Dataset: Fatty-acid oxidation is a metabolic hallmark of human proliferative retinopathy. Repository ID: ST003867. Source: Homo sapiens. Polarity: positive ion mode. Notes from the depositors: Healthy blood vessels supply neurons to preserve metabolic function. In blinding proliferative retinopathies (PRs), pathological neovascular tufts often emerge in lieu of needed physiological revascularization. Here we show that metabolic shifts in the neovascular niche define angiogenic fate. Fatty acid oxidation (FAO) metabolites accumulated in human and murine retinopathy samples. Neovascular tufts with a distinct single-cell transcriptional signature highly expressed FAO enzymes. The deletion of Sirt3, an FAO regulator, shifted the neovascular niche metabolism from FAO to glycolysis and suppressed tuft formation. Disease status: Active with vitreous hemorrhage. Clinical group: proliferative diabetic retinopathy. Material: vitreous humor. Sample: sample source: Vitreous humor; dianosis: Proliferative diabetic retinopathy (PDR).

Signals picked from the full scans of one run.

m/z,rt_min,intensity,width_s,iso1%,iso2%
258.168,7.63,1.4e5,4,-,-
262.907,7.63,1.2e5,4,-,-
172.094,7.64,1.3e5,7,-,-
122.924,7.66,1.1e6,2,-,-
242.925,7.66,5.4e5,3,-,-
180.904,7.66,3.5e5,3,-,-
266.152,7.66,3.2e5,13,-,-
343.090,7.66,3.0e5,3,14,-
148.060,7.66,1.9e5,4,-,-
106.950,7.66,1.4e5,3,-,-
134.117,7.66,1.4e5,4,-,-
106.086,7.66,1.3e5,4,-,-
258.899,7.67,5.0e5,11,-,-
152.022,7.67,2.1e5,4,-,-
247.129,7.67,1.3e5,4,-,-
158.922,7.67,1.2e5,4,-,-
132.102,7.67,1.1e6,11,6,-
260.186,7.67,4.3e5,3,12,-
196.878,7.67,3.2e5,6,-,-
193.998,7.67,1.5e5,4,-,-
197.975,7.69,8.0e5,3,-,-
375.191,7.70,4.4e5,4,24,-
118.123,7.70,3.6e5,5,7,-
88.039,7.70,2.3e5,2,-,-
214.850,7.70,1.7e5,4,-,-
190.912,7.71,1.0e6,5,-,-
212.852,7.71,9.0e5,4,-,-
102.055,7.71,8.4e5,6,-,-
174.896,7.71,4.5e5,5,-,-
458.770,7.71,3.5e5,3,-,-
442.796,7.71,2.8e5,4,-,-
542.731,7.71,2.8e5,4,-,-
358.834,7.71,2.3e5,4,-,-
526.757,7.71,2.3e5,4,-,-
544.729,7.71,1.7e5,3,-,-
192.910,7.71,1.4e5,5,-,-
460.768,7.71,1.4e5,3,-,-
255.063,7.71,1.3e5,6,-,-
374.808,7.71,1.3e5,4,-,-
294.843,7.71,1.2e5,4,-,-
